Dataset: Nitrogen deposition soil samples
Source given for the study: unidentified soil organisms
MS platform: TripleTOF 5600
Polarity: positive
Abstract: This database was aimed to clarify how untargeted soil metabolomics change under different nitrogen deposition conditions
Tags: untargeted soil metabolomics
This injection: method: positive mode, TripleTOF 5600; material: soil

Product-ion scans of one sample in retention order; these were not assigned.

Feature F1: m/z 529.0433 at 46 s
large, above 50% of base peak: [365.107]
medium, 15-50%: [183.954; 444.057; 466.057]
small, below 15%: [158.995; 182.988; 201.003; 203.052; 243.978; 285.979; 346.001; 466.039; 529.049]

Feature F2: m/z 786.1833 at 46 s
large, above 50% of base peak: [444.066]
medium, 15-50%: [786.185]
small, below 15%: [170.997; 243.015; 282.023; 321.049; 381.065; 441.095; 603.156; 660.112; 723.184]

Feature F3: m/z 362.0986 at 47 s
large, above 50% of base peak: [85.028; 282.017]
medium, 15-50%: [158.999; 219.015; 261.027]
small, below 15%: [86.031; 110.976; 165.063; 281.060]

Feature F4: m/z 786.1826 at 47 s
large, above 50% of base peak: [444.065]
small, below 15%: [365.107; 381.071]

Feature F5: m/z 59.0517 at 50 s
large, above 50% of base peak: [43.020]
small, below 15%: [41.039; 42.013; 44.029; 53.002; 59.048]

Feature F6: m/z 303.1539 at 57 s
large, above 50% of base peak: [71.051; 99.044; 188.090; 303.150]
medium, 15-50%: [72.083; 98.062; 110.064; 116.067; 125.057; 140.916; 152.070; 176.064; 176.071; 218.074; 220.089; 235.108; 238.110]
small, below 15%: [55.055; 84.959; 116.073; 136.922; 137.048; 138.054; 148.069; 180.037; 180.102; 188.096; 220.874]

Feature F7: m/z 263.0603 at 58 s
large, above 50% of base peak: [98.978; 182.999; 201.008]
medium, 15-50%: [97.030; 109.028; 170.995; 225.009]
small, below 15%: [43.022; 81.034; 84.963; 85.029; 124.992; 127.035; 152.980; 152.991]

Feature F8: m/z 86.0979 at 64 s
large, above 50% of base peak: [41.042; 44.053; 56.051]
medium, 15-50%: [42.038; 43.058; 44.017; 57.062; 86.096]
small, below 15%: [40.973; 43.022; 53.005; 53.942; 56.965; 69.069; 70.066; 80.941]

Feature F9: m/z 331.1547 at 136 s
large, above 50% of base peak: [286.136; 314.131]
medium, 15-50%: [84.964; 98.984; 144.082; 146.067; 177.075; 181.078; 218.101; 260.124; 261.126; 270.102; 271.113; 272.120; 274.139; 284.120; 286.124; 302.134]
small, below 15%: [80.971; 109.064; 117.074; 155.062; 156.891; 243.092; 258.107; 259.111; 272.107]

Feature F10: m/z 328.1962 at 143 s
large, above 50% of base peak: [89.062; 283.166]
medium, 15-50%: [45.037; 70.067; 73.031; 77.042; 98.984; 215.144; 239.151; 249.000; 270.014; 275.096]
small, below 15%: [46.072; 55.057; 133.087]

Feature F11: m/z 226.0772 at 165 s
large, above 50% of base peak: [208.064]
medium, 15-50%: [79.983; 84.962; 91.051; 154.063; 178.052; 180.074]
small, below 15%: [56.969; 82.979; 83.048; 91.057; 99.968]

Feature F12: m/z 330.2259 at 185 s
large, above 50% of base peak: [98.984]
medium, 15-50%: [46.069; 91.054; 164.067; 183.085; 267.147; 312.122]
small, below 15%: [45.034; 77.037; 84.957; 105.075; 117.094; 120.997; 121.070; 123.081; 139.108; 149.024; 153.097; 163.077; 171.120; 172.863; 174.041; 175.107; 183.073; 191.111; 207.035; 209.112; 217.119; 249.156; 270.075]

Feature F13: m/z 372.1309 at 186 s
large, above 50% of base peak: [267.000; 268.002; 356.069]
medium, 15-50%: [73.049; 250.972; 251.974; 266.014; 327.203; 355.112]
small, below 15%: [46.067; 74.047; 74.053; 84.961; 89.061; 98.986; 121.066; 121.103; 127.075; 133.085; 137.096; 138.057; 140.918; 144.075; 150.048; 174.994; 176.992; 207.033; 221.139; 249.985; 250.960; 251.038; 251.960; 281.042; 282.039; 282.059; 312.089]

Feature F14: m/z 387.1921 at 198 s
large, above 50% of base peak: [151.078]
medium, 15-50%: [117.067; 121.067; 123.076; 267.099; 295.064]
small, below 15%: [46.069; 77.045; 91.053; 95.048; 123.088; 183.077; 220.885; 240.053; 249.056; 266.117; 287.143; 327.036; 351.141]

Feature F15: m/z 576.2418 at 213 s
large, above 50% of base peak: [181.106; 227.106; 333.147; 379.141]
medium, 15-50%: [141.076; 155.084; 199.106; 351.149; 576.248]
small, below 15%: [107.049]

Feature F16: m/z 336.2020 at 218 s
large, above 50% of base peak: [46.069]
medium, 15-50%: [80.051; 300.047]
small, below 15%: [69.037; 84.959; 107.088; 190.089; 205.100; 295.197]

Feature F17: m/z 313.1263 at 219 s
large, above 50% of base peak: [209.078]
medium, 15-50%: [81.072; 91.058; 93.069; 149.025; 177.056; 213.069; 213.081]
small, below 15%: [108.092; 111.012; 160.993]

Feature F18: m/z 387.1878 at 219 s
large, above 50% of base peak: [151.077; 387.182]
medium, 15-50%: [121.065; 327.166; 369.126]
small, below 15%: [123.083; 207.114; 283.145; 287.145]

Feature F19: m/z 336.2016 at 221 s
large, above 50% of base peak: [46.068]
medium, 15-50%: [290.135]
small, below 15%: [87.046; 119.072]

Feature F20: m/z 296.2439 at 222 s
large, above 50% of base peak: [46.069; 251.189]
medium, 15-50%: [89.059; 195.130]
small, below 15%: [45.038; 149.023; 149.029; 177.111; 296.240]

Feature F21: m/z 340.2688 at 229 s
large, above 50% of base peak: [46.068; 295.211]
medium, 15-50%: [89.058; 133.086; 145.123; 340.268]
small, below 15%: [45.041; 73.028; 133.079; 189.149; 239.168; 251.189]

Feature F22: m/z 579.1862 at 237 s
large, above 50% of base peak: [301.140; 579.190]
medium, 15-50%: [133.065; 223.057; 264.076; 309.072; 325.109; 355.123; 561.290; 562.272; 563.068]
small, below 15%: [107.050; 127.041; 147.049; 167.072; 174.053; 177.056; 208.041; 263.062; 265.085; 293.079; 295.101; 301.168; 310.081; 323.114; 325.120; 337.110]

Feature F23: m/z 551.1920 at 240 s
large, above 50% of base peak: [325.109; 551.197]
medium, 15-50%: [133.067; 167.075; 201.057; 221.080; 223.058; 265.075; 310.078; 337.101; 355.109; 533.207]
small, below 15%: [107.047; 157.065; 167.064; 173.061; 175.040; 205.078; 247.136; 278.058; 293.077; 295.097; 295.114; 299.141; 309.074; 310.153]

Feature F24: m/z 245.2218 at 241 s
large, above 50% of base peak: [72.938; 113.964]
medium, 15-50%: [46.068; 100.952; 155.000; 183.138]
small, below 15%: [55.935; 68.981; 70.960; 71.934; 79.058; 81.068; 84.958; 87.044; 92.058; 95.092; 96.960; 102.947; 115.039; 116.966; 128.945; 128.952; 131.984; 185.946; 200.161]

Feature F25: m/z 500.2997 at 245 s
large, above 50% of base peak: [222.146]
small, below 15%: [86.098; 301.142; 319.134; 483.245]

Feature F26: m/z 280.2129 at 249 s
large, above 50% of base peak: [149.023; 150.026]
medium, 15-50%: [46.069]
small, below 15%: [57.073; 93.034; 101.059; 121.026; 122.030; 135.947]

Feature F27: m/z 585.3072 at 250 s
large, above 50% of base peak: [243.100; 261.118; 507.242]
medium, 15-50%: [199.109; 215.105; 215.119; 229.121; 279.113; 461.230; 471.210; 539.175; 568.260]
small, below 15%: [131.087; 135.079; 181.093; 191.098; 199.127; 253.126; 350.217]

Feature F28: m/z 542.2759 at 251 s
large, above 50% of base peak: [215.107; 229.120; 243.100; 299.127; 542.270]
medium, 15-50%: [157.102; 181.103; 183.117; 211.112; 261.108; 279.126; 471.201; 489.233; 507.220; 507.245]
small, below 15%: [107.049; 119.088; 131.088; 135.080; 141.062; 143.087; 161.063; 168.092; 173.098; 193.101; 199.115; 199.128; 203.064; 233.118; 247.101; 256.311; 279.140; 281.082; 443.245; 461.231; 462.154]

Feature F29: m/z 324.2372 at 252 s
large, above 50% of base peak: [46.068]
medium, 15-50%: [149.021]
small, below 15%: [87.045; 95.084; 107.085; 205.092; 207.070]

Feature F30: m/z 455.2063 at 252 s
large, above 50% of base peak: [107.051; 169.104; 197.099; 243.102; 395.146]
medium, 15-50%: [201.087; 225.092; 349.142]
small, below 15%: [119.085; 147.080; 153.079; 154.073; 159.050; 165.067; 169.092; 171.081; 171.116; 179.083; 187.066; 187.128; 199.070; 201.074; 201.100; 215.104; 281.123; 331.138; 455.211]

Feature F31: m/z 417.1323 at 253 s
large, above 50% of base peak: [417.137]
small, below 15%: [89.061; 91.053; 93.075; 99.044; 105.067; 107.048; 135.078; 143.083; 145.030; 147.039; 161.097; 163.074; 167.071; 170.118; 173.124; 179.080; 187.111; 203.088; 206.121; 241.086; 245.120; 255.129; 279.094; 283.097; 315.135; 318.073; 327.159; 371.166; 371.221; 371.245; 399.114; 399.248; 400.171]

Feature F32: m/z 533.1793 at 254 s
large, above 50% of base peak: [307.095]
medium, 15-50%: [162.071; 177.054; 205.051; 339.132; 492.111; 515.314; 533.179]
small, below 15%: [103.054; 125.095; 131.046; 137.054; 145.033; 163.075; 187.074; 203.068; 219.085; 279.113; 292.074; 306.102; 307.115; 334.221; 337.108; 339.109]

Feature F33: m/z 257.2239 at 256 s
large, above 50% of base peak: [46.070; 91.052]
medium, 15-50%: [81.073; 107.049; 111.079; 195.133]
small, below 15%: [41.045]

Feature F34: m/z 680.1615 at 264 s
large, above 50% of base peak: [427.102; 429.081; 663.129]
medium, 15-50%: [193.050]
small, below 15%: [206.057; 209.047; 219.066; 442.074; 451.192; 627.355]

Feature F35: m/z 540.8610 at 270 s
large, above 50% of base peak: [540.858]
medium, 15-50%: [72.083; 86.098; 129.101; 185.131; 185.169; 311.215; 355.276; 383.261; 424.242; 482.810; 491.319; 491.806; 518.342; 532.347]
small, below 15%: [70.067; 84.082; 143.117; 157.133; 171.146; 199.142; 199.149; 213.158; 270.181; 312.231; 325.185; 329.218; 396.243; 413.277; 426.257; 511.351; 519.336; 523.336; 524.368; 526.856; 532.851]

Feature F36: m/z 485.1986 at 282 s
large, above 50% of base peak: [485.192]
medium, 15-50%: [209.075; 295.116; 381.145]
small, below 15%: [86.096; 159.118; 195.063; 213.163; 230.123; 425.041]

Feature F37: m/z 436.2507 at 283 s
large, above 50% of base peak: [46.066; 87.047; 97.067; 139.079; 151.041; 245.134]
medium, 15-50%: [196.059]

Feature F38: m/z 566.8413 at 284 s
large, above 50% of base peak: [566.834]
medium, 15-50%: [536.324; 544.833; 545.318]
small, below 15%: [72.084; 129.103; 177.058; 282.030; 324.688; 371.706; 390.101; 489.296; 502.314; 527.320; 531.190; 544.816; 545.349]

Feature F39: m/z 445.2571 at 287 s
large, above 50% of base peak: [147.069; 187.115]
medium, 15-50%: [119.085; 409.272]

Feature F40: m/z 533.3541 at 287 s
large, above 50% of base peak: [86.099; 533.350]
medium, 15-50%: [72.083; 185.127; 185.164; 213.161; 230.150; 308.195; 454.308]
small, below 15%: [83.063; 84.048; 84.080; 129.107; 137.104; 152.144; 157.138; 197.122; 212.141; 284.200; 298.226; 308.231; 311.227; 313.206; 479.331]
